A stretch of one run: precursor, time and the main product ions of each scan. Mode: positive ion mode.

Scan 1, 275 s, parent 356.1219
```text
160.042 ... 100
114.037 ... 42
201.064 ... 19
173.070 ... 17
106.068 ... 14
259.063 ... 13
175.089 ... 12
174.057 ... 12
191.081 ... 12
157.075 ... 11
116.033 ... 9
333.092 ... 9
161.047 ... 9
156.071 ... 8
```

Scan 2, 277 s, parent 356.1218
```text
160.042 ... 100
114.037 ... 46
106.064 ... 33
201.066 ... 13
146.059 ... 12
173.071 ... 12
333.091 ... 11
175.083 ... 10
190.098 ... 9
279.115 ... 9
259.071 ... 9
142.035 ... 8
174.056 ... 8
105.069 ... 8
```

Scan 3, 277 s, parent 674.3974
```text
187.144 ... 100
215.137 ... 61
286.176 ... 30
185.126 ... 18
165.090 ... 17
147.113 ... 16
213.120 ... 15
188.146 ... 12
177.054 ... 11
216.145 ... 11
289.226 ... 11
371.273 ... 11
86.094 ... 10
207.066 ... 10
```

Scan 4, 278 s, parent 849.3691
```text
439.186 ... 100
177.055 ... 83
585.224 ... 39
323.091 ... 37
615.235 ... 37
147.044 ... 30
440.186 ... 27
411.192 ... 23
616.243 ... 14
308.225 ... 11
248.131 ... 11
587.233 ... 10
324.093 ... 10
178.058 ... 10
```

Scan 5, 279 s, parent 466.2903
```text
466.292 ... 100
110.071 ... 16
156.078 ... 16
464.297 ... 15
422.302 ... 14
146.060 ... 13
293.207 ... 13
136.063 ... 11
255.206 ... 10
179.109 ... 10
217.130 ... 9
379.304 ... 9
244.163 ... 8
177.086 ... 8
```

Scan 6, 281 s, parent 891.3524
```text
177.053 ... 100
291.134 ... 56
181.049 ... 23
387.140 ... 18
292.141 ... 16
439.187 ... 14
565.204 ... 11
381.135 ... 10
579.193 ... 9
382.142 ... 8
679.271 ... 8
403.138 ... 8
415.142 ... 7
580.185 ... 7
```

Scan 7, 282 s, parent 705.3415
```text
208.060 ... 100
190.048 ... 43
162.055 ... 23
209.060 ... 16
480.272 ... 16
177.054 ... 15
331.077 ... 14
462.264 ... 13
191.055 ... 9
163.055 ... 7
169.098 ... 7
301.186 ... 7
355.276 ... 7
165.095 ... 7
```

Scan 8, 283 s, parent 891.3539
```text
177.056 ... 100
291.134 ... 68
579.184 ... 27
292.137 ... 23
181.052 ... 19
453.163 ... 18
433.148 ... 16
207.066 ... 16
565.211 ... 14
235.100 ... 12
413.114 ... 12
629.224 ... 10
609.188 ... 10
299.133 ... 9
```

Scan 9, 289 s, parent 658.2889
```text
151.075 ... 100
191.107 ... 34
126.023 ... 27
332.190 ... 24
177.054 ... 24
152.079 ... 16
177.091 ... 13
205.122 ... 9
175.077 ... 9
413.300 ... 8
86.094 ... 8
357.245 ... 8
192.104 ... 8
116.072 ... 8
```

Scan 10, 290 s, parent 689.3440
```text
192.066 ... 100
174.053 ... 40
146.061 ... 38
126.020 ... 26
480.275 ... 20
462.268 ... 19
193.070 ... 13
355.258 ... 12
337.250 ... 10
463.264 ... 9
159.118 ... 7
147.063 ... 7
482.284 ... 7
263.137 ... 6
```

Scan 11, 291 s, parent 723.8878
```text
217.119 ... 100
341.218 ... 19
177.057 ... 18
178.057 ... 11
207.064 ... 11
218.121 ... 10
333.086 ... 10
301.150 ... 8
392.214 ... 8
293.217 ... 8
336.234 ... 8
353.228 ... 7
202.100 ... 7
394.280 ... 7
```

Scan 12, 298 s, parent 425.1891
```text
177.055 ... 100
147.043 ... 29
145.030 ... 27
148.050 ... 13
178.055 ... 12
149.063 ... 12
351.088 ... 12
354.280 ... 12
308.065 ... 10
325.112 ... 10
422.156 ... 9
187.034 ... 7
119.049 ... 6
137.058 ... 5
```

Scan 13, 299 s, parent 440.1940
```text
177.055 ... 100
145.028 ... 23
178.057 ... 14
351.086 ... 6
422.164 ... 5
308.068 ... 5
325.105 ... 5
```

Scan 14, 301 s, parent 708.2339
```text
160.041 ... 100
381.159 ... 23
333.095 ... 23
462.261 ... 19
514.220 ... 16
201.063 ... 15
106.066 ... 15
177.056 ... 14
334.093 ... 14
175.063 ... 12
191.078 ... 12
307.111 ... 11
515.209 ... 11
463.264 ... 11
```

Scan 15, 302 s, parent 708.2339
```text
160.044 ... 100
462.268 ... 98
463.273 ... 47
324.141 ... 38
208.063 ... 35
333.091 ... 33
337.256 ... 23
670.320 ... 22
687.325 ... 22
464.267 ... 22
381.157 ... 18
514.211 ... 18
191.086 ... 17
687.244 ... 17
```

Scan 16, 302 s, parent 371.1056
```text
228.047 ... 100
182.060 ... 19
229.051 ... 17
194.068 ... 8
186.008 ... 7
162.060 ... 6
168.079 ... 5
230.042 ... 5
233.120 ... 5
91.049 ... 5
77.041 ... 4
146.045 ... 4
202.118 ... 4
183.068 ... 4
```

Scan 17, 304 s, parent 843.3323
```text
177.055 ... 100
367.113 ... 26
178.057 ... 17
335.095 ... 15
145.033 ... 14
583.244 ... 12
263.137 ... 11
353.098 ... 11
584.274 ... 10
173.066 ... 9
368.119 ... 9
213.058 ... 9
267.104 ... 7
147.036 ... 7
```

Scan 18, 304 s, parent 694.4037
```text
215.138 ... 100
302.173 ... 27
159.091 ... 11
177.052 ... 10
216.141 ... 9
303.180 ... 7
185.094 ... 7
389.216 ... 6
276.134 ... 5
691.350 ... 5
692.394 ... 5
577.190 ... 5
263.144 ... 4
293.214 ... 4
```

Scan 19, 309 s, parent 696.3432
```text
165.092 ... 100
126.023 ... 21
522.284 ... 18
480.275 ... 16
205.121 ... 15
215.136 ... 13
177.050 ... 12
159.094 ... 12
181.052 ... 12
215.176 ... 12
235.120 ... 11
693.329 ... 10
319.229 ... 9
462.267 ... 9
```

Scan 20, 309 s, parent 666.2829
```text
177.053 ... 100
291.133 ... 36
292.139 ... 15
178.060 ... 15
126.024 ... 11
207.064 ... 11
205.121 ... 10
333.082 ... 9
315.084 ... 9
324.133 ... 9
191.069 ... 9
325.114 ... 8
663.313 ... 8
663.439 ... 8
```

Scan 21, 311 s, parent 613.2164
```text
177.054 ... 100
145.028 ... 27
437.172 ... 12
178.060 ... 11
420.145 ... 9
177.012 ... 8
147.121 ... 7
421.141 ... 5
271.200 ... 5
246.122 ... 5
107.086 ... 5
161.097 ... 5
401.338 ... 4
450.242 ... 4
```

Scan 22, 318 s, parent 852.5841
```text
379.295 ... 100
361.285 ... 69
380.298 ... 31
362.290 ... 19
365.314 ... 7
229.156 ... 5
246.148 ... 4
344.258 ... 4
```

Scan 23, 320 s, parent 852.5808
```text
379.296 ... 100
361.286 ... 67
380.299 ... 23
362.289 ... 18
229.155 ... 10
365.315 ... 9
344.257 ... 6
496.280 ... 6
177.057 ... 5
359.230 ... 4
```

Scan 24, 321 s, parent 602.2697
```text
299.138 ... 100
300.141 ... 20
285.121 ... 13
149.129 ... 6
177.054 ... 6
244.095 ... 6
95.087 ... 5
125.100 ... 5
187.070 ... 4
159.114 ... 4
```

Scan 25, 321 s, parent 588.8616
```text
160.042 ... 100
333.097 ... 20
324.144 ... 15
161.050 ... 14
191.074 ... 12
381.152 ... 12
201.067 ... 11
259.072 ... 9
380.303 ... 9
413.233 ... 9
97.034 ... 8
177.059 ... 8
255.209 ... 7
106.064 ... 7
```

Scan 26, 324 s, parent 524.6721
```text
160.043 ... 100
333.088 ... 44
106.066 ... 33
217.065 ... 16
488.316 ... 14
293.135 ... 14
191.081 ... 14
506.318 ... 12
161.043 ... 12
114.035 ... 11
334.089 ... 9
367.295 ... 8
208.108 ... 7
407.139 ... 7
```

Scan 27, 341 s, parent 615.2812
```text
299.141 ... 100
300.145 ... 41
165.093 ... 34
285.126 ... 34
317.148 ... 24
383.329 ... 21
243.116 ... 17
205.124 ... 15
151.074 ... 13
133.106 ... 9
242.070 ... 9
384.345 ... 9
541.357 ... 8
197.129 ... 7
```

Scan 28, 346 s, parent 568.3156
```text
226.086 ... 100
198.092 ... 63
151.075 ... 32
116.070 ... 20
227.089 ... 19
191.104 ... 10
339.170 ... 10
199.094 ... 9
152.080 ... 7
175.076 ... 6
311.173 ... 5
165.089 ... 5
247.096 ... 5
141.021 ... 4
```

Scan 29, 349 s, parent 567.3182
```text
226.087 ... 100
198.091 ... 52
167.070 ... 18
227.093 ... 12
229.150 ... 9
339.173 ... 9
151.079 ... 7
184.071 ... 6
116.073 ... 6
406.278 ... 5
199.099 ... 5
175.074 ... 5
177.054 ... 5
321.168 ... 5
```

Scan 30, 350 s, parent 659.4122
```text
659.412 ... 100
279.235 ... 13
337.245 ... 9
121.102 ... 9
657.404 ... 8
333.258 ... 7
335.265 ... 7
123.120 ... 7
199.020 ... 7
481.337 ... 7
97.065 ... 6
95.051 ... 6
388.288 ... 6
480.288 ... 6
```

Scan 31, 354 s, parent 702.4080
```text
333.181 ... 100
474.261 ... 21
334.180 ... 13
287.172 ... 12
229.152 ... 7
523.376 ... 7
475.274 ... 6
587.341 ... 6
446.265 ... 5
297.162 ... 5
116.069 ... 5
522.388 ... 5
215.137 ... 4
588.356 ... 4
```

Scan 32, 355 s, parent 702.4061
```text
333.180 ... 100
334.182 ... 18
474.255 ... 14
287.174 ... 10
587.345 ... 6
229.156 ... 6
335.185 ... 6
199.181 ... 6
116.071 ... 5
699.355 ... 5
699.405 ... 5
333.115 ... 4
```

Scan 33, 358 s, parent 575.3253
```text
271.182 ... 100
299.175 ... 30
272.183 ... 23
399.253 ... 23
158.098 ... 21
172.117 ... 20
319.190 ... 16
206.099 ... 11
320.187 ... 9
347.185 ... 9
229.154 ... 9
120.082 ... 7
400.266 ... 6
300.172 ... 6
```

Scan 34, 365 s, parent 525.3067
```text
184.077 ... 100
269.164 ... 25
185.078 ... 14
297.161 ... 7
95.090 ... 5
135.113 ... 4
```

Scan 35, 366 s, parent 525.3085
```text
184.077 ... 100
269.165 ... 40
185.078 ... 25
270.165 ... 9
227.186 ... 9
165.090 ... 9
149.086 ... 9
163.147 ... 9
287.069 ... 8
347.219 ... 8
313.298 ... 7
93.068 ... 7
137.048 ... 7
134.972 ... 7
```

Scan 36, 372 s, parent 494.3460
```text
123.043 ... 100
184.074 ... 75
333.243 ... 53
494.342 ... 42
85.028 ... 28
219.150 ... 26
120.082 ... 26
305.249 ... 24
144.101 ... 16
435.276 ... 13
267.144 ... 11
334.241 ... 11
163.079 ... 9
171.152 ... 8
```

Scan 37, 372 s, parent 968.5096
```text
968.513 ... 100
313.265 ... 11
924.486 ... 10
147.026 ... 8
205.159 ... 8
133.057 ... 7
442.355 ... 7
302.230 ... 7
177.051 ... 7
249.116 ... 7
837.961 ... 6
174.060 ... 6
283.148 ... 6
349.166 ... 6
```

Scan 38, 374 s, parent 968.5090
```text
968.505 ... 100
293.210 ... 9
925.488 ... 8
368.151 ... 8
133.056 ... 6
400.272 ... 6
472.263 ... 6
494.326 ... 6
114.056 ... 6
854.459 ... 6
242.156 ... 6
363.212 ... 5
466.256 ... 5
129.072 ... 5
```

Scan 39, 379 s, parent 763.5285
```text
393.259 ... 100
394.272 ... 18
391.246 ... 10
392.244 ... 8
191.062 ... 7
177.050 ... 4
518.323 ... 4
```

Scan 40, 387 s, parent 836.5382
```text
542.321 ... 100
483.250 ... 55
104.107 ... 42
543.326 ... 35
484.252 ... 17
184.071 ... 13
520.343 ... 5
521.340 ... 5
542.209 ... 5
230.104 ... 4
```

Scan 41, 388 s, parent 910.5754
```text
542.321 ... 100
543.322 ... 21
483.250 ... 16
104.108 ... 9
520.332 ... 7
521.338 ... 5
```

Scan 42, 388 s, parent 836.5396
```text
542.318 ... 100
483.246 ... 55
104.108 ... 42
543.320 ... 26
484.245 ... 10
239.162 ... 5
184.071 ... 5
185.082 ... 5
520.337 ... 4
544.332 ... 4
```

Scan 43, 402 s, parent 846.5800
```text
518.322 ... 100
459.250 ... 41
104.106 ... 30
519.324 ... 26
460.251 ... 9
520.328 ... 8
518.187 ... 5
```

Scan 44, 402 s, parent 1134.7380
```text
496.339 ... 100
518.325 ... 22
497.339 ... 17
498.343 ... 5
104.105 ... 4
```

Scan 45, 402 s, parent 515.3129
```text
459.247 ... 100
104.106 ... 40
313.274 ... 7
146.982 ... 6
460.249 ... 4
86.095 ... 4
```

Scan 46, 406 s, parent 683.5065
```text
683.511 ... 100
280.235 ... 2
279.241 ... 2
393.263 ... 2
483.271 ... 2
165.096 ... 2
338.239 ... 1
397.294 ... 1
196.135 ... 1
177.127 ... 1
228.172 ... 1
231.102 ... 1
681.483 ... 1
179.143 ... 1
```

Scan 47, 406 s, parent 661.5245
```text
279.232 ... 100
485.362 ... 20
261.220 ... 18
297.243 ... 17
329.270 ... 14
486.356 ... 10
483.375 ... 9
161.134 ... 8
280.227 ... 8
280.245 ... 7
465.361 ... 7
109.101 ... 6
165.085 ... 5
210.151 ... 5
```

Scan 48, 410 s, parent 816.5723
```text
544.336 ... 100
104.107 ... 33
545.345 ... 29
485.269 ... 24
184.072 ... 10
546.338 ... 8
486.268 ... 6
518.318 ... 5
```

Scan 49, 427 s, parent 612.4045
```text
137.059 ... 100
177.088 ... 51
191.108 ... 18
161.059 ... 14
151.075 ... 13
203.072 ... 11
141.017 ... 11
178.092 ... 9
233.081 ... 9
277.071 ... 8
231.067 ... 8
317.205 ... 8
165.087 ... 7
205.125 ... 7
```

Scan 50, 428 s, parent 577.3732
```text
137.059 ... 100
177.091 ... 66
161.058 ... 25
203.069 ... 22
191.105 ... 21
233.081 ... 21
163.073 ... 15
277.071 ... 11
466.341 ... 9
204.075 ... 8
151.076 ... 8
259.060 ... 7
385.340 ... 7
205.125 ... 7
```

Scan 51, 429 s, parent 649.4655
```text
649.465 ... 100
335.216 ... 13
337.234 ... 12
135.115 ... 4
121.103 ... 3
647.430 ... 3
368.275 ... 2
353.266 ... 2
153.090 ... 2
136.064 ... 2
194.027 ... 2
314.278 ... 2
185.080 ... 2
336.218 ... 2
```

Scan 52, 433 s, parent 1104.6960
```text
482.324 ... 100
483.328 ... 33
341.306 ... 18
464.317 ... 16
465.315 ... 9
216.061 ... 8
177.057 ... 5
484.352 ... 5
471.355 ... 5
342.301 ... 4
```

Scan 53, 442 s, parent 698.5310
```text
346.271 ... 100
375.250 ... 26
347.273 ... 13
347.218 ... 12
376.256 ... 9
349.232 ... 5
```

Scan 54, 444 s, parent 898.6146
```text
546.355 ... 100
104.108 ... 43
547.358 ... 30
487.284 ... 17
177.056 ... 8
548.356 ... 7
547.310 ... 7
95.088 ... 5
490.321 ... 5
653.443 ... 5
543.333 ... 5
435.250 ... 5
895.541 ... 4
```

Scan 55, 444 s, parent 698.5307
```text
346.272 ... 100
347.216 ... 41
375.246 ... 36
347.274 ... 32
349.230 ... 18
554.417 ... 12
376.246 ... 12
348.221 ... 12
204.101 ... 11
306.281 ... 10
307.284 ... 10
343.219 ... 8
177.065 ... 7
346.207 ... 7
```

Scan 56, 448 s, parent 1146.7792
```text
524.370 ... 100
525.370 ... 48
526.392 ... 10
184.069 ... 7
546.360 ... 6
651.194 ... 5
447.373 ... 4
```

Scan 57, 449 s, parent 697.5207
```text
697.522 ... 100
306.276 ... 13
177.044 ... 8
165.082 ... 8
184.074 ... 6
89.061 ... 5
215.047 ... 4
109.063 ... 4
184.102 ... 4
264.272 ... 4
351.242 ... 4
468.231 ... 4
307.285 ... 4
128.072 ... 4
```

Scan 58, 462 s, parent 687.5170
```text
333.238 ... 100
377.265 ... 50
334.245 ... 24
310.173 ... 9
378.274 ... 9
333.190 ... 8
213.123 ... 6
```

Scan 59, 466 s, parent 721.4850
```text
721.484 ... 100
407.241 ... 72
337.236 ... 22
363.246 ... 13
408.242 ... 12
365.293 ... 11
719.455 ... 10
367.259 ... 9
338.241 ... 9
184.071 ... 8
355.242 ... 7
320.264 ... 7
542.402 ... 6
170.077 ... 6
```

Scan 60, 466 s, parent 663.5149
```text
377.267 ... 100
378.264 ... 23
309.240 ... 21
310.241 ... 5
661.466 ... 4
```

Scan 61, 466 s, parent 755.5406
```text
401.266 ... 100
402.268 ... 27
377.265 ... 26
184.071 ... 16
378.266 ... 9
```

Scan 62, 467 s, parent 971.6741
```text
199.020 ... 100
617.400 ... 81
618.406 ... 40
377.263 ... 28
378.269 ... 14
459.388 ... 13
619.407 ... 8
460.374 ... 7
303.111 ... 7
159.075 ... 7
308.167 ... 6
286.118 ... 6
614.399 ... 6
461.371 ... 5
```

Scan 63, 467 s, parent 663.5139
```text
377.268 ... 100
378.267 ... 27
309.241 ... 14
379.276 ... 7
377.217 ... 7
661.469 ... 7
661.429 ... 6
309.114 ... 5
81.070 ... 4
643.478 ... 4
310.210 ... 4
155.012 ... 4
161.092 ... 4
387.193 ... 4
```

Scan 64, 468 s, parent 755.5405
```text
401.266 ... 100
377.268 ... 23
184.072 ... 21
402.262 ... 16
378.272 ... 12
95.086 ... 8
442.285 ... 6
217.130 ... 6
263.140 ... 6
195.103 ... 6
132.062 ... 6
279.161 ... 5
403.272 ... 5
223.115 ... 5
```

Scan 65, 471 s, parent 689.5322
```text
377.266 ... 100
378.271 ... 24
335.258 ... 22
379.268 ... 6
336.261 ... 6
331.223 ... 5
```

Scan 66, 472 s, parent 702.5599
```text
348.286 ... 100
377.265 ... 74
349.290 ... 32
347.256 ... 21
184.074 ... 14
378.275 ... 12
350.293 ... 8
116.071 ... 4
```

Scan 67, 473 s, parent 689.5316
```text
377.265 ... 100
335.254 ... 22
378.268 ... 16
```

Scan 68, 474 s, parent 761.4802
```text
761.486 ... 100
184.073 ... 47
664.439 ... 10
487.291 ... 6
718.442 ... 5
311.213 ... 4
305.250 ... 4
215.134 ... 4
306.266 ... 4
744.473 ... 4
375.181 ... 4
439.256 ... 4
759.397 ... 3
409.328 ... 3
```

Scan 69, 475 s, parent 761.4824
```text
761.483 ... 100
184.074 ... 16
664.419 ... 6
623.381 ... 2
231.150 ... 2
743.467 ... 2
251.206 ... 2
262.176 ... 2
717.469 ... 2
618.427 ... 2
461.365 ... 2
235.152 ... 2
118.093 ... 2
441.248 ... 2
```

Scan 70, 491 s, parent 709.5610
```text
353.266 ... 100
379.284 ... 52
380.282 ... 16
354.273 ... 12
377.271 ... 9
351.257 ... 8
350.212 ... 6
352.258 ... 5
349.205 ... 5
```

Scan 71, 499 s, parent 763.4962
```text
763.494 ... 100
184.072 ... 55
761.497 ... 8
666.444 ... 6
147.109 ... 6
293.214 ... 5
465.300 ... 5
199.175 ... 5
350.313 ... 5
705.501 ... 5
409.144 ... 4
120.070 ... 4
279.231 ... 4
405.173 ... 4
```

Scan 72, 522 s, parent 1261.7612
```text
366.137 ... 100
204.086 ... 14
367.137 ... 11
186.074 ... 7
368.139 ... 5
144.060 ... 4
```

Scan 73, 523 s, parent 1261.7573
```text
366.140 ... 100
204.086 ... 21
367.142 ... 20
186.074 ... 7
```

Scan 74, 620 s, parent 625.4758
```text
622.032 ... 100
623.029 ... 38
539.998 ... 15
393.971 ... 8
541.019 ... 8
139.114 ... 6
289.953 ... 6
331.941 ... 6
297.130 ... 6
416.978 ... 6
166.096 ... 6
558.021 ... 6
395.986 ... 5
119.084 ... 5
```

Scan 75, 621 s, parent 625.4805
```text
622.023 ... 100
623.034 ... 34
540.012 ... 14
477.998 ... 13
625.486 ... 10
156.955 ... 5
280.216 ... 5
558.021 ... 5
191.130 ... 4
359.041 ... 4
354.954 ... 4
247.931 ... 4
393.975 ... 4
351.975 ... 4
```

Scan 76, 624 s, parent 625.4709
```text
622.028 ... 100
623.036 ... 47
539.999 ... 22
625.470 ... 9
475.997 ... 8
621.950 ... 6
310.925 ... 6
558.015 ... 5
541.005 ... 5
476.985 ... 5
181.096 ... 5
248.986 ... 5
151.105 ... 4
351.957 ... 4
```

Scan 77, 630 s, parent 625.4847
```text
622.028 ... 100
623.036 ... 27
540.005 ... 21
393.975 ... 9
353.935 ... 6
621.972 ... 6
282.272 ... 6
622.961 ... 5
355.068 ... 5
289.942 ... 5
121.105 ... 5
247.929 ... 5
475.983 ... 5
457.394 ... 5
```

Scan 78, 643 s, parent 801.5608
```text
801.557 ... 100
233.173 ... 21
157.127 ... 17
175.136 ... 13
505.339 ... 12
115.076 ... 12
159.137 ... 11
447.288 ... 10
737.502 ... 9
117.087 ... 9
157.098 ... 8
346.277 ... 8
206.142 ... 8
622.435 ... 8
```

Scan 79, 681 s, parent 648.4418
```text
648.445 ... 100
447.290 ... 23
186.123 ... 21
389.253 ... 17
117.090 ... 14
505.343 ... 13
564.375 ... 12
563.377 ... 12
621.418 ... 12
351.229 ... 10
331.211 ... 10
467.307 ... 10
273.200 ... 10
409.772 ... 9
```

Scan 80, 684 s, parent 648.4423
```text
648.446 ... 100
186.125 ... 39
447.290 ... 29
117.092 ... 26
380.248 ... 21
233.172 ... 20
175.133 ... 19
157.104 ... 19
438.299 ... 19
389.248 ... 17
409.269 ... 17
621.420 ... 13
563.375 ... 13
505.346 ... 12
```

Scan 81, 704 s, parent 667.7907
```text
667.792 ... 100
273.188 ... 46
447.289 ... 40
186.125 ... 39
233.175 ... 31
389.247 ... 30
175.132 ... 30
467.313 ... 29
117.091 ... 29
438.287 ... 27
409.266 ... 27
505.337 ... 23
244.167 ... 22
247.830 ... 22
```

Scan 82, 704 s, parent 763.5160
```text
101.071 ... 100
639.495 ... 24
640.508 ... 10
100.111 ... 6
184.068 ... 5
337.276 ... 5
216.916 ... 5
329.201 ... 4
297.095 ... 4
```

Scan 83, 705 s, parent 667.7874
```text
667.789 ... 100
186.124 ... 43
447.292 ... 29
215.146 ... 27
244.166 ... 27
389.250 ... 27
175.133 ... 25
409.266 ... 24
438.281 ... 23
273.187 ... 22
233.171 ... 21
621.423 ... 19
563.374 ... 18
496.333 ... 17
```

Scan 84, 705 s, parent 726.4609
```text
685.436 ... 100
686.439 ... 46
687.442 ... 11
```

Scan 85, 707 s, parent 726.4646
```text
685.435 ... 100
686.439 ... 47
687.443 ... 16
686.347 ... 4
```

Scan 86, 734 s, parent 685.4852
```text
186.123 ... 100
175.133 ... 72
215.145 ... 68
447.290 ... 64
117.091 ... 64
380.247 ... 53
438.290 ... 52
505.331 ... 52
273.190 ... 51
233.174 ... 50
244.167 ... 46
621.423 ... 45
409.772 ... 44
389.250 ... 43
```

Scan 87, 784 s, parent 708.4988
```text
706.485 ... 100
706.150 ... 81
706.820 ... 64
467.810 ... 13
175.136 ... 9
505.328 ... 9
215.147 ... 9
621.435 ... 8
448.290 ... 7
525.838 ... 7
270.975 ... 7
186.120 ... 6
389.255 ... 6
380.246 ... 6
```

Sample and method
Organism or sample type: Mus musculus
Mass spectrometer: maXis
Preparation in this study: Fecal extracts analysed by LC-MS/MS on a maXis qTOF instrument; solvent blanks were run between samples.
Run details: material: feces; time: week 2, t=0; treatment: antibiotics (ampicillin, vancomycin, neomycin, metronidazole) and bile acid gavage; method: maXis qTOF, LC-MS/MS
Data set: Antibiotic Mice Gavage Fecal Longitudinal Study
